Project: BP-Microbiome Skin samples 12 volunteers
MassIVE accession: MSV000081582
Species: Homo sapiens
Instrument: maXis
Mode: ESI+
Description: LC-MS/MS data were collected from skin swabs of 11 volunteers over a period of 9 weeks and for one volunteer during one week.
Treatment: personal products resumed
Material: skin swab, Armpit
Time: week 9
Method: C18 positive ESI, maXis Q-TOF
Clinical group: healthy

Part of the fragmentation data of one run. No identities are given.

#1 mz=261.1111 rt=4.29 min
(169.0846 64)
(208.1355 81)
(225.1437 47)
(245.1362 75)
(247.1291 100)

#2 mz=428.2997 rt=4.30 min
(85.0272 18)
(98.9489 19)
(107.0893 14)
(114.0870 13)
(125.0952 17)
(127.0729 23)
(135.0787 14)
(144.0988 15)
(207.1326 14)
(208.0951 14)
(208.8959 14)
(225.1810 14)
(227.1044 13)
(233.1901 12)
(256.1759 13)
(289.2315 11)
(301.7583 15)
(310.2256 11)
(327.1806 13)
(381.6642 18)
(412.3477 12)
(428.2997 100)

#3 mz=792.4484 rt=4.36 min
(115.9991 25)
(159.1133 19)
(167.1127 19)
(173.0573 21)
(181.0504 30)
(235.0791 21)
(253.1970 25)
(255.2068 84)
(273.2175 49)
(274.2213 57)
(290.2494 100)
(308.2602 31)
(313.2209 26)
(314.2195 40)
(385.1637 21)
(388.2120 73)
(388.2598 25)
(389.2138 34)
(477.0518 21)
(603.4371 20)
(644.8661 20)
(758.3947 42)

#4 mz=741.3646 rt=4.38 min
(133.0898 22)
(155.0967 19)
(175.1460 18)
(199.1487 27)
(201.1567 18)
(207.1183 21)
(221.1375 19)
(255.2112 100)
(273.2222 76)
(274.2212 20)
(291.2341 30)
(292.2414 30)
(299.1051 20)
(309.2389 18)
(353.1741 30)
(371.1826 53)
(545.4412 28)
(563.4541 20)
(564.8373 21)
(662.4068 22)
(675.3192 25)
(725.2715 23)

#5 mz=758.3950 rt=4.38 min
(177.0573 24)
(215.1754 37)
(244.9055 30)
(253.1969 24)
(255.2117 89)
(256.2083 60)
(273.2161 100)
(274.2270 46)
(283.2394 25)
(288.0865 25)
(290.2505 49)
(291.2512 47)
(292.2303 24)
(308.2561 29)
(309.2634 25)
(318.8524 26)
(388.2155 35)
(561.2382 29)
(708.9713 24)
(751.4581 27)
(755.7092 33)
(758.4057 26)

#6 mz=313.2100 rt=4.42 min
(107.9360 54)
(123.0359 61)
(127.1110 35)
(130.0580 91)
(131.0566 62)
(147.0779 72)
(149.0639 56)
(156.1408 70)
(158.0793 49)
(167.1441 47)
(172.1333 71)
(175.1267 100)
(209.0109 66)
(211.1748 85)
(212.1990 73)
(225.1554 51)
(232.9625 42)
(247.2413 56)
(270.2558 42)
(271.2011 52)
(281.1445 68)
(294.8402 22)

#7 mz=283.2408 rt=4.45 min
(107.0484 100)
(108.0476 22)
(133.0990 27)
(145.0774 27)
(159.1233 23)
(173.1253 27)
(189.1262 36)
(190.9919 21)
(208.9965 12)
(232.0986 24)

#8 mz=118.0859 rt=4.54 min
(90.8975 1)
(118.0853 100)

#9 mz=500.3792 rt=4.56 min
(115.0745 45)
(117.0988 26)
(119.0927 28)
(126.0216 28)
(133.0854 31)
(171.1094 34)
(175.1307 47)
(179.9075 26)
(201.1626 50)
(291.2212 30)
(339.2643 26)
(374.1444 27)
(388.1895 27)
(400.1240 36)
(418.2383 31)
(428.2621 28)
(464.2813 100)
(465.2846 32)
(483.3471 61)
(483.4123 32)
(489.1989 28)
(498.4980 54)

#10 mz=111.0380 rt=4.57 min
(79.0132 97)
(88.0227 37)
(102.0358 72)
(109.0356 100)

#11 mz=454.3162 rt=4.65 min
(95.0840 16)
(105.0681 18)
(117.0684 18)
(133.0945 19)
(144.1037 26)
(193.1575 21)
(213.1033 21)
(226.9548 19)
(251.1956 24)
(267.1602 27)
(341.2223 19)
(348.2016 17)
(354.2182 16)
(374.8868 18)
(395.1490 17)
(410.7872 25)
(413.4022 19)
(419.2390 21)
(419.2781 18)
(439.2790 19)
(452.3018 19)
(454.3163 100)

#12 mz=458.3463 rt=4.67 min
(85.0272 10)
(145.0526 10)
(159.1059 15)
(261.2151 14)
(286.9643 11)
(293.1667 13)
(324.8907 10)
(332.1799 11)
(338.2983 11)
(342.2072 9)
(356.3127 15)
(365.2007 11)
(379.2140 10)
(400.9594 11)
(403.2595 9)
(411.2507 10)
(433.2461 10)
(439.2416 11)
(443.2587 10)
(456.1837 9)
(456.3960 12)
(458.3449 100)

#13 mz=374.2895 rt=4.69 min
(85.0281 10)
(97.1048 10)
(135.1227 8)
(139.1101 10)
(145.1029 9)
(157.0488 8)
(161.1308 9)
(167.1076 7)
(177.1636 8)
(187.1352 8)
(197.0141 8)
(202.1082 11)
(243.1264 8)
(266.2122 8)
(288.9140 8)
(319.1935 8)
(339.2312 10)
(343.1750 9)
(354.1172 13)
(359.2380 10)
(372.2716 9)
(374.2892 100)

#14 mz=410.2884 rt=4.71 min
(95.0859 10)
(99.0795 13)
(105.0721 11)
(107.0847 8)
(133.1027 8)
(135.0002 9)
(135.0810 7)
(165.0964 10)
(203.1863 14)
(249.1863 10)
(250.1852 11)
(288.8801 9)
(295.2048 11)
(307.2740 6)
(324.2495 8)
(335.1828 11)
(352.2193 13)
(375.2332 13)
(390.2561 8)
(393.2267 12)
(395.2753 7)
(410.2883 100)

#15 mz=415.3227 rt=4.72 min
(85.0253 61)
(95.0837 69)
(97.1126 62)
(133.1037 100)
(137.1358 74)
(142.9367 61)
(144.0965 51)
(147.1189 51)
(148.1164 58)
(159.1133 73)
(165.1424 51)
(175.0689 65)
(179.0977 68)
(198.1345 59)
(217.1941 71)
(218.1091 60)
(227.1404 54)
(255.9851 59)
(299.1947 52)
(319.1225 48)
(361.2112 62)
(413.3036 48)

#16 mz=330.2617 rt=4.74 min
(105.0334 38)
(147.0731 28)
(149.0579 28)
(167.1385 40)
(170.1175 31)
(182.9385 4)
(204.9299 30)
(217.8979 44)
(235.1066 39)
(265.1365 14)
(269.1688 23)
(270.1710 28)
(271.1816 38)
(278.2125 22)
(286.7319 16)
(289.0289 34)
(295.1511 33)
(295.1784 27)
(295.2023 23)
(296.2039 35)
(311.1824 28)
(328.2481 100)

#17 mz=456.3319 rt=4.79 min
(85.0271 24)
(99.0379 11)
(99.0795 12)
(99.8845 9)
(145.0477 9)
(151.9905 15)
(179.1429 10)
(183.1158 9)
(189.1556 8)
(204.1252 12)
(207.0725 7)
(210.1562 10)
(233.2204 9)
(239.1262 11)
(253.2135 9)
(254.2264 9)
(259.1978 9)
(277.2084 11)
(300.9197 8)
(342.2584 9)
(402.7044 10)
(456.3290 100)

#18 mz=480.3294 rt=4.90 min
(96.0869 12)
(99.0821 22)
(121.1032 16)
(133.1037 10)
(137.0963 10)
(143.0841 15)
(144.1084 16)
(145.0533 16)
(145.1018 12)
(159.1259 15)
(167.0717 10)
(185.1175 17)
(195.1630 11)
(251.2019 14)
(273.1723 10)
(356.9059 12)
(426.8111 14)
(427.1479 10)
(435.1681 13)
(465.2829 14)
(478.2993 11)
(480.3325 100)

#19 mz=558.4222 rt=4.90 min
(101.0902 43)
(117.0917 51)
(133.0785 50)
(143.1055 42)
(191.1431 41)
(199.1292 50)
(233.1740 70)
(250.1098 43)
(291.2209 54)
(305.2043 47)
(414.2676 43)
(417.2266 45)
(460.1750 46)
(493.3008 42)
(494.2771 100)
(510.2380 45)
(519.8033 48)
(523.3242 42)
(528.2538 41)
(541.3912 97)
(541.4253 46)
(556.2592 86)

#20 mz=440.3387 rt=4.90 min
(86.0329 16)
(94.0324 20)
(142.9320 18)
(165.0582 29)
(185.1283 16)
(217.0419 15)
(218.1180 15)
(279.1616 21)
(283.1482 18)
(288.9174 18)
(318.2957 19)
(320.1853 16)
(336.9723 19)
(380.2638 23)
(401.0469 21)
(401.2261 20)
(402.2342 14)
(421.3500 18)
(422.2652 20)
(426.2158 20)
(438.2963 15)
(440.3391 100)

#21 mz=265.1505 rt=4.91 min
(98.0297 94)
(124.9885 61)
(127.9102 9)
(168.0366 91)
(176.9256 94)
(201.1513 23)
(202.1478 100)
(208.0723 89)
(217.0858 19)
(217.7805 30)
(242.9901 92)
(245.0645 86)
(247.0164 73)
(247.1570 66)
(253.7478 84)
(254.0677 16)
(254.1596 89)

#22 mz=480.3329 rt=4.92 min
(84.0822 25)
(121.1011 25)
(145.1030 22)
(157.0963 23)
(159.0884 24)
(164.1146 24)
(167.1412 20)
(192.0926 27)
(213.0453 18)
(264.9975 20)
(291.0943 21)
(295.9065 17)
(381.2920 19)
(406.2552 24)
(410.2719 18)
(416.9873 18)
(440.1339 25)
(447.2649 22)
(463.3021 19)
(465.3111 21)
(478.4035 19)
(480.3281 100)

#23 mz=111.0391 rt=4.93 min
(87.0074 100)
(88.0228 76)
(99.0124 64)
(100.0317 73)
(108.0167 66)

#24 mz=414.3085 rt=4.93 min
(95.0916 73)
(97.0990 100)
(111.1171 75)
(123.1133 70)
(137.1313 75)
(144.1014 81)
(151.0731 94)
(159.1161 70)
(161.1334 89)
(171.0757 70)
(200.1292 72)
(203.1412 89)
(245.1331 83)
(275.1573 70)
(284.2566 83)
(327.9366 83)
(335.2451 72)
(337.2061 75)
(368.9525 72)
(371.8870 81)
(412.2498 92)
(412.3109 92)

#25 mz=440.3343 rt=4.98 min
(95.0840 17)
(119.0837 26)
(139.1171 25)
(159.1459 28)
(163.1507 23)
(181.1227 18)
(197.1313 22)
(209.0483 16)
(209.1546 19)
(211.0795 16)
(299.9000 16)
(304.9195 13)
(306.8456 21)
(307.1974 20)
(319.1544 10)
(350.9370 15)
(380.4148 17)
(401.1344 19)
(405.1737 22)
(418.2462 20)
(422.3263 24)
(440.3359 100)

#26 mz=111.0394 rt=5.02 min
(98.5105 100)
(99.5306 26)

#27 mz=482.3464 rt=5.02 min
(99.0835 67)
(101.0583 42)
(145.0478 40)
(147.1141 35)
(160.0903 31)
(203.0645 50)
(218.1591 28)
(220.9367 28)
(280.2354 37)
(284.9272 32)
(300.1928 29)
(304.2397 30)
(311.1929 38)
(316.9459 29)
(322.1518 38)
(373.9790 35)
(378.6916 50)
(417.2103 37)
(421.2358 34)
(461.9934 36)
(464.3293 31)
(482.3459 100)

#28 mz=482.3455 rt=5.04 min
(85.0277 48)
(99.0459 47)
(99.0784 34)
(123.0756 33)
(135.1157 44)
(144.1036 38)
(145.1028 42)
(147.1174 44)
(177.1556 32)
(209.2035 38)
(271.0570 35)
(271.1192 35)
(273.2181 42)
(279.2258 47)
(283.8978 47)
(299.0605 38)
(338.1043 34)
(388.9102 46)
(394.2680 54)
(457.7429 39)
(480.3163 46)
(482.3468 100)

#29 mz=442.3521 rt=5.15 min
(85.0285 12)
(97.1029 6)
(161.1282 6)
(175.1478 6)
(194.9990 7)
(204.1281 6)
(239.1227 6)
(279.1548 6)
(292.8807 6)
(297.9272 8)
(302.1384 7)
(311.0770 6)
(320.3132 6)
(344.2289 6)
(382.0761 6)
(391.2542 6)
(402.8841 6)
(416.0902 6)
(426.2976 6)
(440.3332 7)
(440.3795 6)
(442.3507 100)

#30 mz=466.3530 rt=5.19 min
(85.0382 35)
(103.0362 43)
(119.0837 42)
(127.0729 34)
(136.0763 47)
(140.0683 41)
(141.1219 39)
(151.0754 53)
(177.1609 56)
(220.9218 43)
(231.1214 32)
(277.1258 43)
(278.9058 48)
(283.2785 34)
(284.7827 50)
(339.9601 45)
(350.8774 47)
(353.2721 31)
(384.9257 39)
(403.0916 66)
(433.2789 45)
(466.3507 100)

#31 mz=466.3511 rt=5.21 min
(109.0957 37)
(140.0679 47)
(144.1060 43)
(157.0587 44)
(177.1635 50)
(179.0791 37)
(184.0694 38)
(195.1350 34)
(232.9291 44)
(308.8370 32)
(313.2721 36)
(315.1821 32)
(334.1499 49)
(352.2714 39)
(355.1914 28)
(392.3204 34)
(400.6844 40)
(401.9668 30)
(420.1386 45)
(451.2756 34)
(460.9937 64)
(466.3560 100)

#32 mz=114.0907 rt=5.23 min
(113.0722 22)
(114.0930 100)

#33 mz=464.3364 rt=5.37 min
(97.0616 20)
(128.1530 17)
(140.0800 21)
(159.0806 20)
(171.1378 21)
(219.1024 21)
(256.9113 18)
(268.2658 15)
(269.2696 15)
(272.1577 22)
(303.2380 20)
(325.1699 16)
(335.1790 20)
(349.1515 23)
(359.1925 15)
(377.2727 16)
(380.2672 17)
(388.2399 15)
(394.3058 20)
(462.2621 16)
(462.3417 18)
(464.3315 100)

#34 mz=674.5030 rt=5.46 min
(117.0912 24)
(175.1338 22)
(176.1359 13)
(177.1346 16)
(185.0418 12)
(227.1375 13)
(233.1748 30)
(233.2085 11)
(247.1696 13)
(251.1799 11)
(261.1444 13)
(268.0578 13)
(313.2056 12)
(333.1952 12)
(365.1286 12)
(367.2589 15)
(482.2329 12)
(566.1426 13)
(619.9321 13)
(639.2601 12)
(657.4796 30)
(674.5027 100)

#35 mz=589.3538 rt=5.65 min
(89.0608 35)
(120.9558 54)
(125.1018 22)
(136.0763 26)
(142.9414 21)
(191.1045 15)
(227.1298 13)
(269.2631 17)
(269.9323 13)
(285.8269 21)
(286.1967 19)
(289.1445 100)
(290.1517 17)
(291.1312 13)
(306.1759 25)
(307.1567 19)
(322.2635 23)
(386.2879 18)
(510.4050 20)
(514.1981 14)
(571.0386 15)
(587.3344 18)

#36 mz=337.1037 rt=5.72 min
(106.0811 16)
(126.0307 13)
(137.0264 13)
(145.0644 16)
(158.9628 16)
(161.0120 13)
(165.1269 16)
(212.8448 4)
(221.1522 13)
(314.7480 2)
(333.9754 6)
(337.1078 100)

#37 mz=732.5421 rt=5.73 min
(115.0760 27)
(117.0945 23)
(175.1346 20)
(176.9968 18)
(202.9057 18)
(221.1434 25)
(223.1314 19)
(226.9545 18)
(261.1473 19)
(271.0405 17)
(273.2049 18)
(307.1066 19)
(335.2154 19)
(343.1249 33)
(370.1939 18)
(393.2698 21)
(395.3106 18)
(402.8563 17)
(600.2180 19)
(674.9420 18)
(699.1497 18)
(732.5463 100)

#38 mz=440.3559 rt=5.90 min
(85.0261 32)
(115.1122 100)
(117.0869 47)
(137.1312 35)
(144.1071 35)
(145.0980 25)
(158.1418 26)
(172.8873 27)
(173.1523 70)
(174.1574 38)
(176.1384 31)
(191.1650 29)
(195.0573 28)
(221.1080 31)
(231.1946 71)
(242.9311 30)
(251.0789 29)
(257.9257 28)
(352.1371 24)
(423.1921 29)
(425.3295 26)
(440.3563 39)

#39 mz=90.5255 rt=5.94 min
(79.0167 45)
(87.5031 45)
(88.0208 100)

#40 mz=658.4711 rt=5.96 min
(80.0591 44)
(101.0603 100)
(117.0877 46)
(124.0834 58)
(163.0618 42)
(199.1291 44)
(216.7490 42)
(217.1413 65)
(243.1542 38)
(287.1763 39)
(314.8646 45)
(331.2094 39)
(339.2055 49)
(353.2347 47)
(358.1499 43)
(391.1441 42)
(391.2581 38)
(415.2512 46)
(467.2981 41)
(586.3317 64)
(641.4366 40)
(658.4731 100)

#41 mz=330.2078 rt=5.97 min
(91.0492 46)
(102.8486 5)
(121.1141 29)
(149.0585 100)
(176.9704 29)
(186.0381 28)
(209.1287 31)
(231.2332 15)
(236.8808 37)
(243.0643 33)
(275.2064 28)
(295.1953 47)
(295.2362 31)
(309.1795 15)
(313.1877 32)
(314.2969 33)
(328.3142 26)

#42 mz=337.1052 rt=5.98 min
(91.0568 82)
(157.1060 45)
(165.0861 100)
(188.9697 8)
(233.0110 72)
(272.1875 54)
(274.2048 76)
(337.1064 49)

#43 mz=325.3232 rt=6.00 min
(121.1010 8)
(142.9366 5)
(160.9490 22)
(171.0182 22)
(173.0625 2)
(177.0683 19)
(233.0323 11)
(248.2488 12)
(251.0379 11)
(261.1763 17)
(281.2996 17)
(282.2923 23)
(283.2717 19)
(289.2450 13)
(291.1957 16)
(303.3073 15)
(323.3152 19)
(325.3196 100)

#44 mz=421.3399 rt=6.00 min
(126.0553 53)
(135.9187 42)
(157.1035 60)
(159.1158 56)
(214.9149 54)
(222.9746 43)
(244.2185 52)
(257.1122 46)
(258.9899 61)
(268.9632 55)
(276.2263 45)
(280.2053 46)
(296.1147 57)
(309.0956 44)
(315.0551 43)
(318.0189 42)
(321.2958 52)
(363.3296 43)
(369.1406 49)
(405.2216 71)
(406.1625 71)
(421.3448 100)

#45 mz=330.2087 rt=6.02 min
(131.0885 34)
(149.0587 100)
(149.1125 15)
(163.1584 40)
(191.1102 39)
(206.9354 26)
(207.1328 47)
(231.2316 44)
(243.0458 41)
(281.2980 41)
(289.1675 15)
(295.2057 23)
(306.8910 43)
(311.0912 18)
(311.3016 14)
(313.1693 41)
(313.1841 29)
(313.1888 38)
(328.3289 26)

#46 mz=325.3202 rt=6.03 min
(152.0691 15)
(153.0636 26)
(163.0365 13)
(168.0573 16)
(205.1150 27)
(216.1700 19)
(246.1081 10)
(265.1819 22)
(267.1700 26)
(276.9837 21)
(279.2679 17)
(280.9614 11)
(281.2926 8)
(283.1147 10)
(291.2095 19)
(309.2007 14)
(310.3063 14)
(323.2660 16)
(325.3208 100)

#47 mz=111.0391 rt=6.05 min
(74.9702 60)
(86.9740 81)
(88.0219 100)
(89.0027 88)
(100.0316 78)
(102.0376 82)

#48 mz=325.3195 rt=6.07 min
(119.0859 32)
(163.0568 27)
(201.1400 29)
(267.2577 37)
(277.1656 46)
(279.0818 33)
(282.2824 27)
(291.1925 18)
(308.2436 31)
(323.1766 20)
(325.3199 100)

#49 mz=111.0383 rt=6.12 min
(90.5265 65)
(98.5164 51)
(99.5312 100)
(102.3272 20)

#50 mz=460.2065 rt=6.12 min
(119.0903 43)
(218.9232 51)
(232.8656 33)
(247.2039 39)
(254.9907 38)
(262.9207 41)
(272.9062 35)
(293.1940 50)
(303.0584 49)
(303.1587 43)
(338.0351 40)
(368.9866 39)
(377.2114 37)
(387.1229 100)
(388.1472 38)
(417.0155 37)
(417.1738 49)
(422.1135 36)
(425.3913 41)
(436.1515 34)
(443.1798 83)
(444.2260 48)

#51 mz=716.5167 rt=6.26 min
(101.0562 98)
(102.0648 90)
(134.0871 32)
(146.0888 54)
(175.1269 35)
(177.1140 60)
(199.1264 49)
(217.1415 37)
(265.1657 36)
(275.1884 34)
(331.1843 36)
(338.3568 34)
(339.1508 34)
(345.1481 32)
(365.1259 51)
(370.8640 32)
(371.1626 33)
(373.2682 32)
(565.3624 39)
(605.7151 45)
(714.3123 34)
(716.5162 100)

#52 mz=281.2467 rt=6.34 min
(91.0557 42)
(97.1009 58)
(107.0889 40)
(109.0982 43)
(111.1149 39)
(119.0853 59)
(125.0996 40)
(128.8855 40)
(137.1312 63)
(139.1452 41)
(151.1096 61)
(163.1431 41)
(165.1263 75)
(175.1461 41)
(181.1570 39)
(190.1616 76)
(204.1793 41)
(221.2321 42)
(235.2346 46)
(245.2242 98)
(263.2390 100)
(281.2440 75)

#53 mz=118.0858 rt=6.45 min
(100.0236 21)
(118.0850 100)

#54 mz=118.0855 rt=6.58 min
(117.0683 23)
(118.0663 35)
(118.0868 100)
(118.1078 31)

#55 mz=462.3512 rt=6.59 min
(115.0765 51)
(117.0167 73)
(117.0968 58)
(118.0944 49)
(133.0899 83)
(134.1170 51)
(157.1186 69)
(215.1452 53)
(217.1765 51)
(223.0010 50)
(245.1671 94)
(263.1978 65)
(291.2229 53)
(292.2246 51)
(314.7377 68)
(349.1443 79)
(365.1398 46)
(372.9378 60)
(419.1900 58)
(429.2827 49)
(443.2250 49)
(445.8265 100)

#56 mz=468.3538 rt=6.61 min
(97.0989 68)
(113.1336 46)
(115.1171 100)
(133.0899 74)
(159.1309 56)
(173.0704 54)
(173.1555 53)
(231.1940 47)
(257.2430 66)
(290.2502 47)
(322.2160 44)
(325.2527 65)
(337.1986 68)
(345.2219 45)
(359.2381 46)
(377.9684 61)
(407.2091 48)
(410.7912 48)
(451.3566 47)
(464.4578 45)
(466.1730 54)
(468.3576 90)

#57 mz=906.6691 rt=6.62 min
(109.0978 13)
(117.0906 48)
(118.0966 16)
(147.1213 10)
(159.1409 15)
(221.1465 14)
(233.1671 12)
(234.1785 11)
(241.0540 10)
(249.1455 11)
(332.2414 9)
(349.2484 10)
(414.1947 13)
(581.1542 9)
(582.4176 11)
(606.1504 10)
(638.4409 10)
(693.4378 10)
(885.5556 13)
(889.6451 14)
(904.5334 18)
(906.6694 100)

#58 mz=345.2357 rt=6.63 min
(115.0680 22)
(131.1067 19)
(155.1092 25)
(163.0746 32)
(183.1724 24)
(187.1325 28)
(196.0804 9)
(226.1887 21)
(265.0782 22)
(288.1069 18)
(297.3271 22)
(309.2775 28)
(312.0490 3)
(341.1305 12)
(343.2780 15)
(345.2318 100)

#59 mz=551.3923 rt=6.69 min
(89.0580 95)
(109.0626 44)
(117.0985 39)
(133.0861 76)
(146.0912 47)
(161.1233 42)
(166.0910 37)
(175.1269 38)
(221.1703 50)
(243.1451 42)
(244.1567 58)
(253.2162 38)
(293.1702 46)
(295.6876 39)
(316.2173 42)
(343.2598 38)
(345.2368 43)
(459.3269 43)
(539.4889 42)
(542.8784 100)
(543.3704 39)
(543.8842 71)

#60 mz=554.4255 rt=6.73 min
(89.0609 74)
(90.9847 43)
(99.0756 35)
(117.0877 59)
(133.0827 37)
(159.1384 34)
(173.1515 33)
(174.1456 35)
(177.1054 41)
(231.2031 33)
(257.2430 41)
(353.1825 41)
(383.9280 40)
(433.2046 40)
(443.7777 37)
(484.3741 36)
(517.3452 42)
(518.4083 47)
(543.8885 33)
(551.3583 83)
(552.3917 35)
(554.4246 100)
